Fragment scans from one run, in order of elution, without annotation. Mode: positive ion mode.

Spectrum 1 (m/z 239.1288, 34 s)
(90.9761,42)
(120.9800,5)
(125.0200,14)
(151.0725,16)
(177.0884,6)
(179.0685,7)
(181.0829,20)
(193.0828,100)
(221.0768,18)
(221.1143,11)

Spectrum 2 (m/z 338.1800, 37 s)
(306.1526,100)

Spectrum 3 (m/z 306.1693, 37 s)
(305.1180,1)
(305.1550,12)
(305.1901,6)
(305.2240,3)
(306.1360,32)
(306.1722,100)
(306.2072,33)

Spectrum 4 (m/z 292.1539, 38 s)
(291.1385,1)
(291.1742,2)
(291.2097,1)
(292.0318,3)
(292.1198,17)
(292.1558,100)
(292.1877,81)
(292.2266,3)

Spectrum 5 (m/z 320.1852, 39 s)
(319.1314,2)
(319.1672,10)
(319.2045,6)
(320.1129,3)
(320.1493,38)
(320.1850,100)
(320.2211,30)

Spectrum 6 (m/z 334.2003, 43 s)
(103.8787,1)
(112.0750,1)
(200.1492,1)
(288.1655,1)
(302.1077,1)
(316.0854,1)
(316.1240,1)
(316.1564,2)
(316.1924,1)
(334.2022,100)

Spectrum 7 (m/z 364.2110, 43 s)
(194.1157,2)
(318.0990,3)
(318.1372,2)
(319.1259,2)
(332.1198,2)
(336.1079,2)
(346.0899,4)
(346.1324,5)
(347.1242,2)
(364.2112,100)

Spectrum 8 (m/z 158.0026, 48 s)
(97.0072,19)
(106.9915,15)
(125.0021,100)
(148.0181,7)
(158.0025,8)

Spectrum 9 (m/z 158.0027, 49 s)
(97.0071,20)
(106.9915,17)
(125.0021,100)
(130.0075,4)
(148.0181,7)
(158.0026,8)

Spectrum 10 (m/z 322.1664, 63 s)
(234.1140,13)
(263.1035,13)
(277.0804,18)
(277.1179,61)
(278.0984,25)
(287.1034,14)
(291.0971,31)
(305.1132,100)
(305.1478,25)
(306.0947,26)

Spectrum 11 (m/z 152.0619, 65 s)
(83.0488,1)
(110.0598,2)
(124.0752,1)
(124.0832,1)
(124.1115,2)
(134.0596,1)
(152.0611,100)

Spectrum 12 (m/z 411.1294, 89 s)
(347.0836,21)
(347.1214,23)
(348.1075,20)
(351.1194,22)
(365.1309,30)
(375.1185,21)
(376.1042,18)
(379.1130,19)
(393.1294,79)
(411.1347,100)

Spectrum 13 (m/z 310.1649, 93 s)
(248.0906,17)
(251.1042,27)
(265.1184,67)
(266.1018,21)
(276.0870,25)
(283.1303,17)
(293.0771,16)
(293.1133,100)
(293.1483,27)
(294.0982,36)

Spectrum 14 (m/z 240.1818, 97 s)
(58.0786,47)
(63.9054,43)
(64.9584,43)
(96.9764,53)
(180.1024,84)
(195.1224,100)
(208.1339,74)

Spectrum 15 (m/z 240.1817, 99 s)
(58.0752,41)
(89.0597,40)
(114.0909,47)
(133.0857,94)
(183.9313,42)
(194.0818,69)
(194.1522,43)
(195.1236,100)
(208.1340,88)
(212.1091,83)

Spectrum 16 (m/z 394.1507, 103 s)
(321.1071,19)
(331.0894,22)
(331.1247,24)
(335.1196,26)
(349.1045,43)
(349.1346,36)
(359.1217,24)
(363.1212,20)
(377.0967,60)
(377.1360,100)

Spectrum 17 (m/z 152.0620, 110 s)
(110.0598,1)
(124.0746,1)
(152.0613,100)

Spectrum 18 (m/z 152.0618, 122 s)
(110.0596,1)
(124.0753,1)
(124.0835,1)
(134.0597,1)
(152.0613,100)

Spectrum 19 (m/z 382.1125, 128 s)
(319.1273,25)
(323.1223,21)
(337.1041,24)
(337.1420,35)
(347.1242,27)
(351.1183,24)
(365.0961,37)
(365.1353,100)
(365.1743,20)
(366.1153,21)

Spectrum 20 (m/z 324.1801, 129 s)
(262.1065,18)
(265.1176,17)
(279.0981,17)
(279.1336,42)
(280.1162,18)
(289.1185,18)
(293.1126,17)
(307.0925,22)
(307.1284,100)
(308.1107,26)

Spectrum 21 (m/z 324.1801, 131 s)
(265.1188,26)
(279.1004,17)
(279.1347,52)
(280.1164,26)
(289.1183,20)
(293.1129,17)
(307.0948,28)
(307.1299,100)
(308.1105,42)
(324.1813,30)

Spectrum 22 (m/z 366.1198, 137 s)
(289.1169,14)
(303.1328,15)
(307.1290,19)
(321.1079,30)
(321.1405,30)
(331.1285,20)
(335.1255,24)
(349.1032,43)
(349.1411,100)
(350.1200,14)

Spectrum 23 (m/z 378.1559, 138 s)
(319.1282,24)
(333.1090,40)
(333.1386,37)
(335.1608,18)
(343.1280,17)
(347.1244,29)
(361.1014,50)
(361.1399,100)
(362.1232,18)
(378.1566,17)

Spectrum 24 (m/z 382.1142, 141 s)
(305.1140,21)
(319.1273,25)
(323.1213,22)
(337.1016,22)
(337.1396,33)
(347.1233,29)
(351.1202,34)
(365.0947,24)
(365.1356,100)
(366.1165,23)

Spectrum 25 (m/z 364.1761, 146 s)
(303.1347,13)
(305.1123,24)
(319.1277,48)
(329.1094,17)
(333.1071,27)
(337.1385,15)
(347.1234,100)
(347.1609,46)
(348.1077,14)
(364.1775,63)

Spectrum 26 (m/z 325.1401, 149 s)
(262.1067,7)
(265.1189,5)
(279.1342,9)
(280.1171,7)
(289.1193,4)
(293.1139,6)
(307.0945,4)
(307.1295,22)
(308.1118,5)
(325.1413,100)

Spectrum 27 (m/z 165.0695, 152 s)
(109.1003,1)
(119.0854,1)
(123.0801,2)
(137.0594,1)
(137.0957,2)
(141.0649,1)
(147.0803,2)
(152.0705,1)
(165.0692,100)

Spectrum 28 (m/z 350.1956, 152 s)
(291.1031,18)
(305.1136,42)
(305.1499,25)
(315.1334,19)
(319.0940,17)
(319.1305,35)
(333.1086,62)
(333.1463,100)
(334.1301,19)
(350.1977,83)

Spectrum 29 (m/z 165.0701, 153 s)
(119.0847,1)
(123.0800,1)
(137.0598,1)
(137.0956,2)
(141.0645,1)
(147.0802,2)
(165.0691,100)

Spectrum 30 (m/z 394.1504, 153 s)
(321.1078,17)
(331.1274,27)
(335.1226,35)
(345.1071,16)
(349.1026,17)
(349.1402,48)
(359.1242,25)
(363.1208,40)
(377.1361,100)
(377.1732,25)

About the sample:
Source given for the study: environmental samples
Mass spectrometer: Q Exactive
Setting: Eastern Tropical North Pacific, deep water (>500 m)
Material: deep seawater dissolved organic matter
Study: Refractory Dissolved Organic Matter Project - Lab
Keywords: dissolved organic matter
